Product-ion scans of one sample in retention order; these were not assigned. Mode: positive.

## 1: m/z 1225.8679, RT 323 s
{355.2617, 15} {356.2653, 4} {373.2721, 58} {374.2754, 15} {391.2827, 8}
{781.5605, 5} {799.5712, 24} {800.5750, 12} {801.5779, 3} {817.5825, 100}
{818.5859, 83} {819.5879, 31} {820.5908, 5}

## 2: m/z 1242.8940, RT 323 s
{373.2716, 10} {426.3192, 71} {427.3226, 19} {799.5714, 4} {817.5817, 100}
{818.5845, 62} {819.5874, 17} {834.6083, 60} {835.6117, 34} {836.6145, 9}
{839.5628, 5}

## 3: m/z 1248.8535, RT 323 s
{373.2719, 9} {374.2769, 6} {426.3194, 41} {427.3228, 35} {428.3259, 13}
{431.2752, 27} {432.2790, 7} {817.5822, 22} {818.5856, 57} {819.5884, 48}
{820.5899, 17} {834.6078, 10} {835.6111, 26} {836.6142, 26} {837.6166, 9}
{839.5643, 100} {840.5666, 55} {841.5695, 16}

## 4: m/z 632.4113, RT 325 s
{228.1683, 6} {241.1667, 4} {247.1671, 4} {254.1788, 4} {355.2255, 13}
{355.2639, 100} {356.2655, 21} {357.2671, 4} {373.2721, 47} {374.2769, 11}
{419.2762, 5} {419.7497, 4} {428.2807, 4} {437.7879, 5} {465.1895, 6}
{465.2501, 9} {466.2575, 7} {614.9249, 5}

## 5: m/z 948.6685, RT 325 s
{132.1053, 100} {133.1076, 13} {180.1062, 3} {486.2985, 15} {487.3028, 6}
{488.2963, 4} {504.3137, 24} {505.3220, 10} {518.3188, 3} {522.3235, 11}
{523.3213, 5} {540.3315, 28} {540.3876, 76} {541.3375, 12} {541.3885, 23}
{542.3651, 5} {542.3929, 5}

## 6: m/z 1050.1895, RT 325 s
{355.2612, 43} {373.2718, 100} {374.2769, 12} {391.2802, 9} {392.2922, 9}
{799.5702, 17} {800.5625, 8} {817.5835, 88} {818.5903, 55} {819.5903, 23}
{870.4884, 41} {871.4925, 29} {872.5130, 17} {873.5032, 51} {874.5113, 32}
{875.5056, 15} {876.5082, 9} {877.4944, 10}

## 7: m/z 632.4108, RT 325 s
{213.1602, 3} {319.2359, 4} {337.2457, 6} {355.2615, 100} {356.2626, 22}
{373.2718, 31} {374.2826, 8} {428.2641, 5} {447.2401, 7} {465.2484, 10}
{483.2558, 4}

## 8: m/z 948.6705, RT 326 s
{132.1046, 100} {133.1082, 7} {134.0782, 3} {303.1698, 4} {305.1937, 3}
{337.2515, 4} {486.2999, 16} {487.3007, 8} {504.3096, 24} {505.3070, 8}
{522.3237, 19} {523.3285, 8} {540.3416, 36} {540.3873, 90} {541.3899, 28}
{542.3351, 5} {542.3969, 5}

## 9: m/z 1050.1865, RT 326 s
{355.2687, 17} {373.2713, 75} {374.2743, 24} {431.2925, 8} {781.5594, 11}
{799.5635, 11} {800.5825, 7} {817.5859, 100} {818.5840, 63} {819.5889, 27}
{870.5049, 19} {871.4997, 33} {872.4735, 10} {872.5178, 13} {873.5019, 40}
{874.5059, 24} {875.5028, 24} {876.4932, 11}

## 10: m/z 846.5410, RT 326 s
{246.1483, 4} {317.1801, 4} {355.2629, 56} {356.2645, 11} {373.2719, 100}
{374.2753, 31} {375.2700, 5} {391.2813, 8} {392.2903, 5} {431.2599, 5}
{432.2772, 8} {433.2766, 6} {435.2816, 4} {799.5650, 7} {800.5745, 6}
{817.5827, 13} {818.5874, 13} {819.5913, 5}

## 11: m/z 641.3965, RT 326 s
{160.1248, 3} {213.1634, 7} {215.1815, 3} {233.0648, 3} {245.1536, 6}
{247.1679, 4} {337.2527, 4} {355.2616, 100} {356.2676, 28} {357.2670, 5}
{373.2710, 80} {374.2771, 15} {426.1809, 4} {427.1866, 3} {444.1938, 3}
{445.2013, 6} {462.2130, 4}

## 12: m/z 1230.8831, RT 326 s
{355.2616, 21} {356.2648, 13} {373.2715, 75} {374.2749, 42} {375.2787, 8}
{391.2841, 9} {392.2859, 6} {782.5619, 4} {799.5703, 9} {800.5753, 14}
{801.5787, 7} {817.5803, 53} {818.5846, 100} {819.5881, 47} {820.5894, 12}

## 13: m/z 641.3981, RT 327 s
{149.1354, 5} {241.1973, 3} {245.1476, 3} {319.2400, 4} {337.2480, 3}
{355.2623, 100} {356.2597, 23} {357.2708, 4} {372.2528, 5} {373.2707, 35}
{374.2709, 16} {391.2726, 4} {413.3161, 3} {427.1872, 3} {445.2072, 5}
{447.1940, 5} {462.2008, 8} {465.2297, 4}

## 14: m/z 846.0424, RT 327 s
{355.2600, 39} {356.2632, 11} {373.2711, 100} {374.2744, 31} {375.2810, 7}
{391.2856, 10} {432.2789, 13} {433.2770, 8} {434.2801, 6} {437.3004, 14}
{438.3096, 5} {439.3141, 6} {440.2753, 9} {799.5667, 8} {817.5823, 17}
{818.5875, 8} {841.5627, 5} {842.5722, 8}

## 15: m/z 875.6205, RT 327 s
{355.2631, 43} {356.2598, 17} {357.2657, 7} {373.2705, 78} {374.2739, 23}
{375.2854, 7} {395.2878, 9} {413.3028, 77} {414.3151, 20} {427.1750, 9}
{431.3147, 100} {432.3133, 22} {465.2650, 7} {467.3246, 7} {470.2819, 7}
{470.3448, 66} {471.3501, 12} {873.5245, 7}

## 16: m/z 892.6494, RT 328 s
{279.1335, 8} {355.2590, 21} {356.2616, 11} {373.2693, 28} {413.2990, 44}
{414.3105, 12} {431.3065, 60} {432.3163, 18} {449.3327, 9} {464.2751, 8}
{482.3452, 7} {483.2874, 7} {484.3604, 100} {485.2852, 6} {485.3641, 23}
{486.2967, 7} {486.3385, 6} {486.3645, 7}

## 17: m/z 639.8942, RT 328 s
{159.1170, 4} {233.0727, 4} {319.2445, 3} {337.2485, 6} {355.2614, 100}
{356.2628, 19} {372.2652, 5} {373.2711, 51} {374.2764, 19} {408.1749, 3}
{413.3016, 4} {427.1816, 6} {445.1913, 5} {446.2119, 3} {448.1976, 4}
{462.2096, 4}

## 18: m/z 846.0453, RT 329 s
{201.1212, 6} {355.2591, 57} {356.2687, 11} {373.2727, 100} {374.2759, 27}
{375.2718, 7} {391.2830, 6} {431.2777, 9} {432.2724, 16} {433.2820, 16}
{434.2810, 12} {436.3281, 7} {437.2950, 10} {441.2066, 9} {807.9961, 5}
{817.5768, 13} {818.5777, 9} {842.5739, 19}

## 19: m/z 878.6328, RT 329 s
{136.0835, 8} {221.0885, 6} {355.2592, 24} {356.2703, 7} {373.2679, 28}
{374.2686, 8} {413.3077, 27} {414.2973, 12} {415.3038, 7} {431.3089, 17}
{432.3191, 20} {450.3145, 8} {469.3131, 29} {470.3478, 100} {471.3074, 8}
{471.3514, 19} {472.2950, 7} {876.4788, 8}

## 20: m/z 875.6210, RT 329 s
{185.1306, 17} {263.2332, 10} {319.2409, 10} {355.2634, 38} {373.2712, 30}
{374.2794, 24} {413.3044, 12} {414.3004, 19} {415.3233, 15} {427.2025, 9}
{428.1864, 10} {429.2988, 10} {431.3049, 29} {431.3378, 13} {432.3015, 13}
{469.3109, 68} {470.3467, 100} {873.4979, 26}

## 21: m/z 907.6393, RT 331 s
{428.2967, 14} {429.2981, 5} {446.3074, 14} {447.3084, 6} {464.3164, 13}
{465.3210, 5} {482.3276, 100} {483.3313, 24} {484.3262, 9} {499.3378, 7}
{500.3000, 3} {504.3097, 9}

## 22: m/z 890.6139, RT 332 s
{337.2481, 5} {355.2565, 11} {373.2688, 8} {409.2476, 6} {427.3237, 4}
{428.2979, 60} {429.2963, 22} {430.2878, 5} {431.2734, 10} {446.3073, 43}
{447.3085, 11} {448.2949, 4} {464.3173, 27} {465.3170, 7} {480.3160, 5}
{482.3311, 100} {483.3275, 36} {484.3263, 11}

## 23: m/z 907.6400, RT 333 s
{428.2947, 14} {429.2965, 5} {446.3094, 17} {447.3128, 5} {464.3137, 14}
{465.3176, 4} {480.2720, 4} {482.3277, 100} {483.3302, 30} {484.3306, 6}
{499.3047, 3} {501.3145, 3} {502.2987, 3} {504.3100, 11}

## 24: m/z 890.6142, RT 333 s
{86.1020, 12} {355.2575, 33} {373.2693, 31} {409.2559, 12} {428.2984, 52}
{429.2989, 36} {431.2783, 27} {431.3129, 14} {446.3069, 58} {447.3071, 22}
{453.2502, 11} {464.2794, 13} {464.3141, 18} {480.2734, 15} {482.3252, 100}
{483.3279, 31} {484.3171, 13} {484.3541, 13}

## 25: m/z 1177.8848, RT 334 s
{357.2769, 100} {358.2798, 27} {359.2830, 4} {375.2870, 19} {376.2911, 7}
{785.5939, 5}

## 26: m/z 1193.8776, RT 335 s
{355.2619, 29} {356.2645, 5} {357.2791, 77} {358.2808, 21} {373.2714, 100}
{374.2773, 20} {375.2881, 17} {391.2843, 26} {392.2883, 5} {415.2784, 7}
{426.3203, 11} {431.2759, 9} {783.5753, 5} {784.5816, 4} {785.5814, 8}
{801.5887, 25} {802.5994, 11} {803.5859, 5}

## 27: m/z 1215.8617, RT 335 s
{355.2658, 5} {357.2796, 5} {373.2831, 3} {426.3179, 17} {427.3228, 16}
{429.2542, 5} {431.2114, 4} {431.2733, 100} {432.2787, 24} {433.2692, 3}
{449.2943, 6} {801.6016, 4} {802.6033, 5} {821.5582, 5} {822.5686, 3}
{823.5673, 35} {824.5692, 22} {825.5731, 8}

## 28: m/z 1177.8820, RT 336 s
{357.2776, 100} {358.2797, 17} {375.2893, 20} {376.2959, 4} {785.5908, 6}

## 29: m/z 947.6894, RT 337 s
{132.1027, 9} {180.1031, 3} {468.3419, 16} {469.3476, 6} {486.3564, 22}
{487.3554, 6} {504.3159, 4} {504.3659, 33} {505.3693, 8} {522.2924, 5}
{522.3771, 100} {523.3787, 34} {524.3842, 7} {525.3751, 4} {539.4082, 10}
{540.4065, 7} {544.3572, 17} {617.3257, 8}

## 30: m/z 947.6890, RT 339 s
{132.1062, 5} {337.2555, 3} {468.3473, 15} {469.3438, 8} {486.3606, 14}
{487.3557, 11} {504.3665, 26} {505.3692, 10} {522.3773, 100} {523.3167, 4}
{523.3804, 27} {524.3859, 5} {538.2769, 3} {539.4037, 8} {540.4008, 8}
{544.3578, 14} {615.3140, 10} {617.3251, 7}

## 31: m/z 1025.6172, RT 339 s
{136.0765, 6} {208.0558, 8} {313.1491, 7} {325.1582, 8} {337.2477, 3}
{391.2832, 4} {595.3664, 10} {596.3770, 17} {597.3885, 5} {615.3167, 61}
{616.3187, 24} {617.3344, 100} {618.2379, 4} {618.3301, 43} {619.3470, 25}
{620.3516, 7} {632.2850, 3}

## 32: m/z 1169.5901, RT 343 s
{244.0919, 8} {299.1377, 27} {300.1412, 7} {463.1555, 7} {475.1666, 100}
{476.1760, 23} {477.1791, 8} {502.3224, 10} {556.3377, 6} {556.3710, 9}
{557.3539, 7} {578.3404, 6} {585.2732, 8} {617.3292, 9} {761.2947, 30}
{762.3010, 8} {839.5625, 6} {1023.0406, 6}

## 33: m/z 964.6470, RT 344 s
{166.0891, 8} {257.1249, 5} {319.2423, 5} {337.2531, 10} {502.2637, 6}
{502.3285, 88} {503.3338, 40} {520.3422, 92} {521.3434, 41} {522.3497, 9}
{538.3519, 65} {539.3504, 17} {540.3525, 8} {556.3610, 100} {557.3633, 38}
{558.3699, 17} {578.3441, 15} {579.3434, 6}

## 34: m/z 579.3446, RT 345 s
{133.1035, 18} {184.0747, 14} {188.0688, 34} {205.0929, 16} {205.1240, 20}
{209.1345, 16} {213.1634, 20} {229.1592, 16} {234.0630, 15} {299.1395, 19}
{355.2638, 17} {357.1996, 16} {413.2692, 43} {414.2718, 24} {431.2642, 22}
{521.3221, 14} {560.3285, 42} {579.3436, 100}

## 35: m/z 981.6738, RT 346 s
{166.0904, 7} {243.1140, 4} {286.1904, 3} {502.3294, 11} {503.3193, 5}
{520.2686, 3} {520.3369, 18} {521.3459, 11} {538.3474, 26} {539.3454, 14}
{556.3612, 100} {557.3657, 40} {558.3663, 10} {573.2773, 6} {573.3807, 6}
{574.2615, 6} {574.3809, 4} {578.3464, 15}

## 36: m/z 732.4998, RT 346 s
{149.1356, 4} {184.0704, 7} {337.2038, 4} {337.2435, 5} {355.2591, 100}
{356.2631, 19} {373.2708, 88} {374.2788, 19} {375.2701, 4} {391.2788, 6}
{426.3189, 22} {427.3248, 11} {431.2650, 5}

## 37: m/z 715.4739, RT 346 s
{151.0775, 100} {161.1332, 6} {191.1080, 16} {227.1414, 7} {245.1541, 7}
{271.1711, 6} {289.1761, 53} {290.1835, 14} {307.1881, 15} {337.2448, 8}
{355.2627, 70} {356.2664, 20} {357.2754, 45} {358.2763, 10} {373.2759, 21}
{374.2722, 7} {375.2934, 7} {410.3224, 6}

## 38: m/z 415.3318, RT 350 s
{84.0864, 65} {85.0876, 12} {119.0946, 9} {129.1036, 84} {130.0896, 100}
{131.0904, 24} {133.1022, 15} {135.0875, 10} {141.1049, 12} {147.1157, 38}
{148.1185, 13} {149.0995, 11} {186.1217, 14} {187.1080, 21} {204.1344, 41}
{211.2088, 11} {357.2712, 14} {358.2826, 11}

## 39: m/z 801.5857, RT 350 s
{151.0785, 9} {169.0260, 6} {253.0887, 7} {337.2577, 9} {355.2624, 100}
{356.2345, 8} {356.2661, 21} {357.2708, 20} {365.2325, 6} {373.2700, 48}
{374.2425, 8} {374.2798, 12} {375.2860, 5} {391.2800, 14} {411.2538, 6}
{413.2556, 14} {414.3294, 13} {623.2084, 6}

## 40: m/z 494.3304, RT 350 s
{104.1101, 16} {110.0734, 62} {123.0522, 8} {123.1219, 6} {126.0241, 7}
{149.0962, 8} {151.0790, 6} {156.0801, 100} {184.0744, 37} {205.0672, 6}
{205.1082, 6} {209.1035, 9} {227.1077, 14} {249.0957, 6} {257.1855, 7}
{333.1841, 8} {388.1640, 6} {425.3293, 7}

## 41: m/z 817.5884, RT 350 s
{120.0856, 10} {151.0761, 13} {199.1818, 9} {250.1245, 9} {278.1158, 9}
{318.2085, 8} {355.2624, 100} {356.2668, 19} {357.2737, 15} {373.2673, 71}
{374.2764, 12} {375.2771, 9} {399.2152, 10} {426.3191, 21} {431.2797, 21}
{463.2758, 9} {464.2895, 10} {639.3016, 10}

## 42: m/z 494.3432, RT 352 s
{85.0331, 25} {104.1095, 19} {105.0670, 4} {110.0746, 6} {123.0465, 48}
{123.1206, 4} {125.0020, 6} {137.0613, 8} {149.1002, 11} {156.0810, 6}
{173.1373, 4} {184.0742, 100} {185.0806, 6} {305.2448, 14} {333.2416, 18}
{334.2464, 8} {351.2577, 4} {494.3473, 10}

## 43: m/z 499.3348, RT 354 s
{93.0647, 6} {107.0883, 6} {130.0591, 7} {148.1273, 9} {149.1336, 9}
{158.0955, 7} {163.0797, 7} {170.0575, 6} {175.1526, 8} {178.1306, 7}
{184.0725, 7} {193.1940, 6} {197.1342, 10} {202.0568, 8} {208.0650, 8}
{250.1122, 9} {341.2924, 7} {499.3327, 100}

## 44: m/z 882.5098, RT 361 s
{104.1113, 14} {184.0748, 20} {437.1907, 5} {450.2937, 4} {468.3054, 100}
{469.3101, 24} {470.3243, 3} {490.2879, 10} {491.2943, 3}

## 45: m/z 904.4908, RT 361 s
{104.1106, 15} {136.0798, 3} {431.2186, 16} {437.1985, 6} {438.1904, 4}
{468.3104, 4} {490.2884, 100} {491.2921, 31} {492.3007, 7}

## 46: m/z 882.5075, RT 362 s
{104.1119, 12} {119.0928, 4} {129.1075, 7} {184.0751, 15} {426.2181, 4}
{431.2177, 5} {437.1303, 5} {437.1970, 19} {438.2271, 4} {450.2908, 5}
{467.3146, 4} {468.3060, 100} {469.2366, 7} {469.3130, 25} {470.3266, 7}
{471.3051, 6} {490.2869, 32} {540.2928, 4}

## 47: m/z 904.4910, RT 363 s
{104.1116, 18} {136.0791, 6} {171.1148, 7} {227.1089, 6} {229.1562, 6}
{311.2514, 6} {356.2452, 7} {431.2088, 23} {437.1961, 19} {439.1982, 8}
{476.2826, 7} {490.1799, 6} {490.2873, 100} {491.2882, 30} {492.2909, 9}
{511.3602, 6} {573.3483, 6} {901.5380, 7}

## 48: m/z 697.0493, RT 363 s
{143.0839, 11} {197.1332, 15} {215.1427, 10} {242.1491, 60} {243.1329, 30}
{246.1557, 19} {302.1318, 9} {342.2080, 10} {406.2092, 10} {427.2600, 9}
{431.2327, 20} {437.1986, 9} {484.2708, 22} {488.2563, 100} {489.2575, 24}
{559.2916, 41} {560.2949, 23} {672.3820, 24}

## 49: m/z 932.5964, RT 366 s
{104.1105, 9} {481.2298, 10} {482.2429, 3} {518.3224, 8} {540.3040, 100}
{541.3082, 28} {542.3033, 4}

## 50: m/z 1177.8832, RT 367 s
{357.2769, 100} {358.2799, 24} {375.2874, 32} {376.2903, 7} {393.2989, 5}
{749.5730, 3} {785.5899, 11} {786.5956, 5}

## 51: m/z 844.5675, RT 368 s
{173.1359, 3} {198.0573, 3} {216.0647, 4} {237.2216, 4} {311.2553, 73}
{312.2603, 14} {313.2537, 3} {357.2791, 3} {391.2245, 9} {415.3251, 3}
{434.2625, 21} {435.2666, 6} {437.1883, 3} {452.2737, 100} {453.2773, 27}
{454.2862, 4}

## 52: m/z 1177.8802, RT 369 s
{109.0695, 5} {184.0792, 7} {257.1140, 6} {355.2477, 6} {357.2765, 100}
{358.2785, 23} {375.2913, 38} {376.2904, 16} {415.2733, 6} {429.3581, 5}
{452.2770, 7} {453.2745, 6} {476.2691, 5} {516.2968, 7} {785.5475, 5}
{785.5891, 9} {786.5962, 9} {1175.9836, 5}

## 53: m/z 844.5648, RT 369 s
{104.1130, 9} {216.0604, 4} {237.2234, 4} {311.2557, 75} {312.2624, 16}
{357.2750, 4} {369.2688, 5} {391.2303, 6} {392.2268, 4} {427.2614, 5}
{434.2617, 18} {435.2696, 6} {452.2759, 100} {453.2829, 25} {454.2809, 7}
{457.2345, 5} {516.3076, 19} {517.3097, 6}

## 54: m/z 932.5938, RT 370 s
{86.1077, 4} {104.1108, 17} {105.1152, 5} {132.1027, 4} {184.0732, 8}
{203.1009, 5} {457.3306, 5} {481.2316, 21} {494.3214, 36} {495.3224, 8}
{516.3011, 43} {517.3067, 14} {518.3172, 11} {538.2766, 5} {540.3039, 100}
{541.3037, 29} {542.3178, 31} {543.3303, 5}

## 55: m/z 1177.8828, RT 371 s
{339.2652, 3} {357.2768, 100} {358.2805, 27} {359.2848, 3} {375.2876, 48}
{376.2912, 12} {393.2978, 6} {767.5797, 10} {768.5838, 5} {785.5901, 89}
{786.5933, 46} {787.5967, 12}

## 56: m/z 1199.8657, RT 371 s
{415.2798, 100} {416.2838, 24} {417.2852, 4} {433.2908, 17} {434.2920, 4}
{807.5732, 89} {808.5773, 47} {809.5801, 11}

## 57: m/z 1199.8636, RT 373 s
{415.2789, 100} {416.2831, 28} {433.2900, 20} {434.2993, 3} {807.5733, 86}
{808.5771, 46} {809.5827, 12}

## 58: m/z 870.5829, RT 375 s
{337.2726, 100} {338.2767, 23} {478.2914, 24} {479.2924, 6}

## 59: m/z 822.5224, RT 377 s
{146.9847, 12} {337.2722, 5} {483.2465, 40} {484.2500, 11} {542.3196, 100}
{543.3240, 30} {544.3265, 5}

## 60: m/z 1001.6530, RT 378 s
{104.1127, 9} {184.0740, 100} {185.0780, 10} {385.2821, 4} {482.3216, 84}
{483.2602, 5} {483.3261, 26} {484.3268, 6} {504.3050, 7} {505.3051, 4}
{516.3033, 4} {520.3381, 99} {521.3401, 30} {522.3538, 5} {542.3195, 26}
{543.3249, 6} {566.3210, 4} {1001.6475, 23}

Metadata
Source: Mus musculus
Instrument: maXis 4G
Material: ileum
Extract: methanol-water (7:3)
Treatment: taurocholic acid gavage
Project: Bile acids gavage experiment
